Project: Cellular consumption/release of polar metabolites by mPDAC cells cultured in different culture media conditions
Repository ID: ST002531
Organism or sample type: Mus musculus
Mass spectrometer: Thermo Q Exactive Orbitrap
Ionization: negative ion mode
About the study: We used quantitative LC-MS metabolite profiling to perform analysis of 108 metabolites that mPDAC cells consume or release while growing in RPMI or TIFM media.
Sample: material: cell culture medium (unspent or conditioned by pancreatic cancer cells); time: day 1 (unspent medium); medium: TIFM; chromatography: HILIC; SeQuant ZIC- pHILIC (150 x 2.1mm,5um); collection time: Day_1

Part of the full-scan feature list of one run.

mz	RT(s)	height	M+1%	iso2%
606.079	649	2.5e5	23	-
78.960	649	1.6e5	-	-
192.020	649	1.4e5	-	-
623.138	649	1.3e5	-	-
355.013	649	9.8e4	-	-
313.131	649	5.4e4	-	-
274.107	649	5.4e4	-	-
281.141	649	3.2e4	-	-
334.998	649	3.0e4	-	-
73.048	649	2.9e4	-	-
143.109	649	2.6e4	-	-
443.049	649	2.2e4	-	-
187.063	649	2.1e4	-	-
87.009	650	2.6e5	-	-
117.025	650	1.3e5	-	-
232.012	650	1.3e5	-	-
296.041	650	1.1e5	-	-
302.536	650	4.2e4	-	-
362.999	650	2.6e4	-	-
147.044	650	2.6e4	-	-
203.069	650	2.5e4	-	-
272.005	650	2.4e4	-	-
171.068	650	2.3e4	-	-
406.961	650	2.2e4	-	-
89.016	650	2.1e4	-	-
541.270	650	2.1e4	-	-
328.984	651	2.2e5	12	-
147.037	651	1.1e5	-	-
250.009	651	6.7e4	-	-
134.037	651	5.5e4	-	-
142.052	651	4.8e4	-	-
232.030	651	3.2e4	-	-
401.009	651	2.2e4	-	-
183.062	651	2.2e4	-	-
198.956	652	1.6e5	-	-
295.069	652	8.5e4	-	-
327.987	652	5.4e4	-	-
246.970	652	4.9e4	-	-
348.993	652	3.5e4	-	-
256.022	652	3.0e4	-	-
321.998	652	2.8e4	-	-
113.050	652	2.8e4	-	-
202.074	652	2.7e4	-	-
180.062	654	2.2e5	-	-
99.010	654	1.4e5	-	-
346.994	654	5.5e4	-	-
324.948	654	4.6e4	-	-
334.979	654	3.6e4	-	-
638.006	654	3.2e4	-	-
166.995	654	2.7e4	-	-
326.014	654	2.4e4	-	-
325.030	655	1.1e5	-	-
354.029	655	3.9e4	-	-
117.007	655	3.6e4	-	-
420.936	655	3.3e4	-	-
199.956	655	3.0e4	-	-
103.041	655	2.3e4	-	-
116.532	655	2.2e4	-	-
300.979	655	2.2e4	-	-
191.283	655	2.0e4	-	-
294.403	655	2.0e4	-	-
210.045	655	1.9e4	-	-
320.014	656	2.0e5	-	-
147.037	656	8.8e4	-	-
117.025	656	8.6e4	-	-
154.063	656	7.5e4	-	-
398.976	656	4.5e4	-	-
278.003	656	4.0e4	-	-
342.959	656	3.6e4	-	-
263.099	656	3.1e4	-	-
298.916	656	3.1e4	-	-
320.998	657	1.8e5	-	-
313.933	657	8.5e4	-	-
281.110	657	6.9e4	-	-
281.013	657	6.3e4	-	-
155.948	657	3.8e4	-	-
290.987	657	3.4e4	-	-
256.238	657	3.0e4	-	-
160.084	657	2.4e4	-	-
321.013	657	2.3e4	-	-
322.010	657	2.3e4	-	-
174.956	658	2.4e5	-	-
210.933	658	1.5e5	-	-
94.978	658	1.4e5	-	-
254.884	658	9.4e4	-	-
310.905	658	9.3e4	-	-
116.929	658	9.2e4	-	-
94.973	658	6.9e4	-	-
297.975	658	5.9e4	-	-
234.923	658	4.1e4	-	-
94.991	658	4.1e4	-	-
336.901	658	4.0e4	-	-
94.990	658	4.0e4	-	-
288.911	658	3.2e4	-	-
188.941	658	3.0e4	-	-
397.991	658	2.6e4	-	-
188.094	658	2.5e4	-	-
292.893	658	2.4e4	-	-
136.030	658	2.2e4	-	-
403.008	658	2.1e4	-	-
